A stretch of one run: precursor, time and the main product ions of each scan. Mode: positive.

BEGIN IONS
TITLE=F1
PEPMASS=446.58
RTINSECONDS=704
107.79 107
135.21 133
158.71 110
178.70 252
212.27 136
224.75 148
226.58 101
236.74 116
258.61 104
258.72 133
310.72 84
314.68 104
316.73 174
328.72 139
330.64 104
365.44 125
379.56 104
388.59 101
390.67 104
398.60 116
443.56 127
443.59 133
444.51 165
444.59 188
444.66 235
446.53 235
446.57 999
446.63 139
END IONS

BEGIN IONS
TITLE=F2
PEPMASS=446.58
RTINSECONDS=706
107.82 222
116.43 247
138.66 240
138.84 185
141.62 278
174.65 302
178.70 271
184.37 247
190.77 240
234.76 247
258.62 315
262.71 210
267.67 240
290.77 222
300.70 315
314.70 247
334.64 234
350.27 222
358.69 259
394.12 265
398.61 290
401.92 265
407.72 259
444.52 234
444.61 462
444.66 530
446.58 999
446.64 222
END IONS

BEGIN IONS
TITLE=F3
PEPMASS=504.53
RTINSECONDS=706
96.79 298
103.43 304
108.89 232
129.96 251
158.71 536
169.81 238
216.56 251
264.68 265
300.73 278
320.65 238
374.61 344
376.66 304
384.59 265
386.52 265
398.00 291
400.69 238
410.62 238
414.62 291
420.65 304
444.65 258
445.58 238
446.65 271
500.49 265
500.59 258
501.53 324
501.58 291
502.48 476
504.52 999
END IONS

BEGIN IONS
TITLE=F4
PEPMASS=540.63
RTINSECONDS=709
110.93 339
148.75 234
158.71 204
180.87 253
192.78 210
236.74 308
255.87 228
256.69 228
256.74 240
256.86 216
266.67 253
298.73 333
310.70 259
332.56 216
384.56 259
402.51 191
473.63 290
478.52 210
509.50 197
536.47 197
537.47 216
537.50 210
537.54 234
538.47 204
538.48 265
538.62 894
540.56 333
540.63 999
END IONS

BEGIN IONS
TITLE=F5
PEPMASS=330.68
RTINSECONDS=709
196.80 164
197.02 33
205.73 145
272.68 197
299.70 283
330.68 999
END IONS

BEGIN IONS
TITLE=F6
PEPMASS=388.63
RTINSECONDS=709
93.91 138
117.87 115
130.28 52
136.33 46
157.92 62
178.70 131
183.65 138
188.68 95
204.82 128
214.78 72
312.35 144
320.66 85
340.23 141
340.65 144
341.53 69
372.63 138
385.64 160
386.57 95
386.61 118
386.64 118
386.67 108
388.53 88
388.58 134
388.63 999
388.70 85
END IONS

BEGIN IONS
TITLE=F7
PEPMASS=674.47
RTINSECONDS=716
132.33 218
158.71 289
226.59 999
234.82 243
250.06 213
251.77 253
252.74 228
263.84 304
295.68 299
302.70 203
332.67 203
384.44 238
404.32 198
432.57 198
501.69 472
519.68 568
520.67 320
609.62 198
610.56 198
652.56 264
670.32 421
670.43 249
670.48 360
670.53 634
671.32 335
671.53 330
672.53 269
674.40 208
END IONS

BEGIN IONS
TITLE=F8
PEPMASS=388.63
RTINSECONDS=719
47.91 226
50.20 172
146.77 208
164.79 220
176.73 190
213.50 160
221.25 309
221.50 184
254.65 238
256.25 30
257.08 155
272.73 339
277.10 250
285.67 309
294.73 214
295.13 190
295.86 202
320.71 178
323.80 214
330.65 244
330.70 309
354.67 250
386.61 488
388.55 107
388.63 999
388.68 404
END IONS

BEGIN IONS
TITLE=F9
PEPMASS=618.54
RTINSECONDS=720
67.17 292
79.38 324
158.71 441
225.71 292
226.59 266
226.60 298
236.76 285
249.85 272
276.74 383
280.68 311
288.64 311
289.52 298
310.80 474
311.83 999
312.82 441
337.81 726
340.77 311
404.69 298
437.87 292
461.47 272
488.50 272
574.52 305
614.60 532
615.58 292
616.55 726
618.41 318
618.54 798
618.59 675
END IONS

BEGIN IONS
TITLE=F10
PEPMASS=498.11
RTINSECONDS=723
90.83 231
92.17 99
123.10 110
135.30 118
158.21 118
158.71 999
159.71 105
192.73 113
226.06 99
226.59 790
244.57 105
292.70 107
300.72 105
312.65 105
330.31 116
350.69 110
364.61 99
370.58 160
380.64 154
432.59 102
461.01 121
463.64 116
482.59 146
494.47 113
494.54 138
495.51 140
496.01 102
496.52 157
END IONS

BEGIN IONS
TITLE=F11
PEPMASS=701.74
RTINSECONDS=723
113.97 70
134.56 63
147.68 93
158.71 70
169.22 57
191.80 71
195.79 58
216.57 63
226.46 68
226.59 999
230.62 60
269.85 96
273.83 61
294.47 202
306.66 64
311.44 63
348.61 74
362.35 376
372.64 60
430.24 96
488.57 86
522.70 70
564.36 64
633.49 71
639.44 61
666.56 58
668.86 61
701.44 61
END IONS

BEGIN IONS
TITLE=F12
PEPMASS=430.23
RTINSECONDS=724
57.13 120
75.78 134
110.73 151
158.71 999
160.71 137
191.81 124
202.78 165
216.25 161
222.74 134
226.59 367
227.58 144
267.74 117
295.63 113
304.69 199
310.80 141
316.70 155
359.57 120
359.65 113
364.63 130
368.41 120
385.74 113
386.62 155
414.43 151
426.50 137
427.64 117
428.05 137
428.59 120
430.57 155
END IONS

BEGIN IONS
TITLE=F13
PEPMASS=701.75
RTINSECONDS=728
80.78 54
96.15 54
151.04 67
156.74 50
158.71 197
159.72 63
168.78 50
182.77 50
187.13 50
210.75 58
226.59 999
227.59 130
294.47 119
295.47 61
362.35 363
364.35 73
410.95 54
416.72 55
420.59 52
430.23 135
489.58 60
498.10 64
514.51 57
640.46 79
697.48 64
697.54 54
698.84 53
699.53 70
END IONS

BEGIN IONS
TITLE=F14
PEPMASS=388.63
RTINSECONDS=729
77.51 287
118.90 268
122.85 398
126.91 426
128.82 92
153.62 324
165.84 268
178.71 351
178.78 342
188.68 416
207.65 361
219.51 204
246.77 361
252.60 416
258.74 204
289.32 157
305.63 481
328.65 287
330.75 546
352.20 296
358.64 361
362.78 287
364.26 46
372.65 157
386.61 564
386.66 444
388.63 999
388.73 361
END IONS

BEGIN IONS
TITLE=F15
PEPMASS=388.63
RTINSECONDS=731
121.77 139
163.82 170
172.75 147
178.70 127
202.12 218
208.74 111
221.50 87
239.46 131
250.68 103
252.70 178
267.66 139
280.89 103
292.75 123
304.61 163
304.69 127
318.72 159
328.71 103
330.66 147
337.16 238
340.63 131
344.21 151
368.64 135
382.85 194
386.58 123
386.62 175
388.63 999
388.69 163
388.70 190
END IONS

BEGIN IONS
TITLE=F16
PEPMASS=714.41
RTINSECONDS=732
83.48 450
110.94 351
128.37 374
163.74 389
177.74 389
226.59 839
268.80 412
276.76 366
292.82 366
324.75 427
325.76 320
384.59 351
402.71 343
430.23 366
472.68 458
538.62 328
555.61 519
574.49 336
576.54 450
646.53 999
647.52 343
648.54 579
709.35 404
710.45 336
710.54 397
712.37 366
712.47 503
714.45 389
END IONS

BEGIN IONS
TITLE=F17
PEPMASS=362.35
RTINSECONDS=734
45.69 217
90.83 799
113.20 478
120.87 304
125.61 460
158.71 999
194.59 365
218.79 339
226.59 626
231.77 287
234.45 156
274.72 348
314.67 217
316.61 287
359.68 339
360.60 374
360.65 243
360.71 235
362.57 348
362.61 287
362.68 226
END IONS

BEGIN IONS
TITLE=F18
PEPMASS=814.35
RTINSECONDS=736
66.13 549
123.47 430
162.90 400
186.79 500
226.60 689
233.80 440
242.54 549
251.73 500
255.86 420
262.74 519
338.54 519
380.68 559
404.28 470
416.31 509
471.59 410
479.63 509
542.29 450
675.54 569
727.68 410
732.28 470
745.34 440
746.38 579
810.24 839
810.43 549
811.22 569
811.39 609
812.41 999
814.36 909
END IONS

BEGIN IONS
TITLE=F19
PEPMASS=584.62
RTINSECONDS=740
121.91 245
158.71 370
188.75 204
197.38 185
226.59 486
239.88 254
242.53 208
243.55 217
282.81 180
290.77 208
309.40 185
310.80 240
325.72 194
372.22 194
406.32 222
477.06 194
517.43 194
517.67 227
523.44 222
566.14 245
573.77 190
580.55 282
581.36 190
581.42 199
582.45 204
582.62 652
584.35 208
584.63 999
END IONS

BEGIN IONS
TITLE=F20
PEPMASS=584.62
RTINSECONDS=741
85.56 164
121.92 155
122.85 168
128.86 139
174.66 158
174.76 183
175.67 142
176.76 130
198.81 130
226.59 515
243.65 161
260.53 126
266.69 130
282.81 155
294.67 133
310.80 455
328.72 145
388.73 126
419.51 136
514.59 152
516.55 126
563.14 130
576.52 142
580.62 133
582.47 215
582.61 240
582.96 237
584.62 999
END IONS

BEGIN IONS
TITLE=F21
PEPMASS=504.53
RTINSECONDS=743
116.01 434
120.12 321
120.87 408
134.84 391
158.71 365
166.84 330
202.82 382
256.65 400
304.69 391
318.60 374
358.67 417
362.38 330
370.57 565
371.60 348
372.65 408
414.81 339
433.55 382
436.54 513
442.63 495
442.68 339
501.43 400
501.49 356
501.65 382
502.51 669
502.60 443
502.63 443
504.53 999
504.59 739
END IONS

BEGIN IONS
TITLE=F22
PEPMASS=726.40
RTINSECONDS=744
105.88 318
221.78 307
226.59 865
238.68 251
246.66 257
257.81 290
265.69 246
266.69 251
270.54 346
298.50 262
311.84 279
362.35 435
452.46 301
456.49 273
472.52 318
478.49 352
556.60 290
655.54 703
656.54 262
666.61 268
668.55 413
669.39 268
684.34 932
685.34 748
724.45 279
724.52 251
726.40 999
726.47 419
END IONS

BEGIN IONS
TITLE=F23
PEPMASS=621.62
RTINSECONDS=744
110.95 116
120.91 160
122.85 111
150.90 128
162.74 133
174.84 121
199.24 108
216.57 219
226.59 180
237.88 130
263.84 539
267.84 155
284.69 106
294.47 108
310.80 359
311.80 121
311.83 153
337.80 426
346.64 125
362.35 138
406.59 116
434.20 106
617.60 180
618.42 172
618.43 113
618.55 121
621.45 153
621.62 999
END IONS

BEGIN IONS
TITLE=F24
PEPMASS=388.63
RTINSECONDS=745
106.92 142
116.38 201
120.88 208
125.41 110
134.59 83
180.72 138
183.54 106
184.67 149
221.51 153
222.74 157
233.78 126
255.58 126
270.90 110
288.68 83
289.68 142
289.72 90
295.87 201
305.05 28
324.59 114
325.99 43
340.65 173
341.65 106
381.53 106
386.57 114
386.62 59
388.57 193
388.63 999
388.69 177
END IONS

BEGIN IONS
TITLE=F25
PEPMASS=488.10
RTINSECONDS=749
100.60 493
128.05 653
134.79 999
152.40 690
152.81 481
158.71 777
192.77 506
197.93 493
216.57 974
218.57 407
226.59 851
275.65 395
284.47 493
306.65 629
366.33 395
376.34 456
412.52 395
415.32 432
415.70 555
426.65 555
428.51 419
448.44 395
453.56 715
484.56 518
484.60 481
485.62 506
486.53 666
488.47 912
END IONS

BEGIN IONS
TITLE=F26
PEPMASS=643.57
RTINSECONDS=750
48.37 126
123.74 164
124.93 120
136.91 195
156.80 129
160.71 126
174.65 123
226.59 369
234.56 145
251.31 126
258.38 123
258.71 129
285.75 135
341.79 126
362.35 135
426.66 189
531.63 135
626.30 164
639.59 359
639.63 183
640.34 123
640.45 132
640.59 246
641.43 284
641.53 161
643.49 192
643.57 999
643.73 148
END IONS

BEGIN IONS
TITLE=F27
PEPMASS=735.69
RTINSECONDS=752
99.93 500
144.70 459
152.99 530
226.59 632
238.67 449
270.56 469
292.80 398
362.35 958
368.75 428
379.31 449
430.23 999
430.26 530
463.92 500
498.11 398
530.32 398
537.34 459
568.00 459
569.96 510
592.49 438
598.58 438
598.93 500
670.46 459
701.74 530
730.89 428
732.36 662
732.40 591
733.35 601
733.38 724
END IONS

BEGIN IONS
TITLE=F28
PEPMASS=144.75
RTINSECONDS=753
92.41 305
94.26 361
103.79 999
105.78 229
105.90 361
121.77 805
122.42 90
123.77 264
130.86 777
131.75 326
131.86 305
133.38 76
133.75 236
144.85 326
END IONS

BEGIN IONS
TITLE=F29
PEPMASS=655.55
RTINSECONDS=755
85.20 94
97.69 97
116.90 106
158.71 150
212.79 121
243.55 99
262.79 94
266.70 111
281.82 104
291.66 138
294.46 121
329.73 113
376.67 106
430.22 97
498.22 116
517.66 101
556.63 101
584.62 145
585.11 116
590.55 169
621.38 121
635.62 169
636.61 140
651.38 99
652.38 111
652.55 152
655.55 999
655.92 101
END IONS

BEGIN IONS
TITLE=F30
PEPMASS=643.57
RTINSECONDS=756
50.32 218
107.79 223
108.71 275
135.88 227
174.64 194
216.55 199
226.57 407
243.53 246
248.65 251
248.69 218
248.76 223
250.70 223
252.55 189
262.71 189
312.81 199
337.77 185
434.18 204
440.41 227
545.45 208
639.55 819
639.66 223
640.09 256
640.37 241
640.54 620
641.46 350
641.52 331
643.51 999
643.59 284
END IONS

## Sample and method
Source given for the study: Bryozoans and Tunicates
Acquired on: maXis
Preparation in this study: Extracted with ethyl acetate and methanol; UPLC-MS/MS on a Bruker maXis qTOF.
Study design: Benthic interaction samples (mostly bryozoans and tunicates) were collected from ARMS plates in Moorea.
Setting: ARMS plates, Moorea, Pacific Ocean
Extract: ethyl acetate and methanol
Method: UPLC-MS/MS qTOF maXis
Data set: Moorea Interactions 2014 UPLC-MS/MS qTOF Maxis
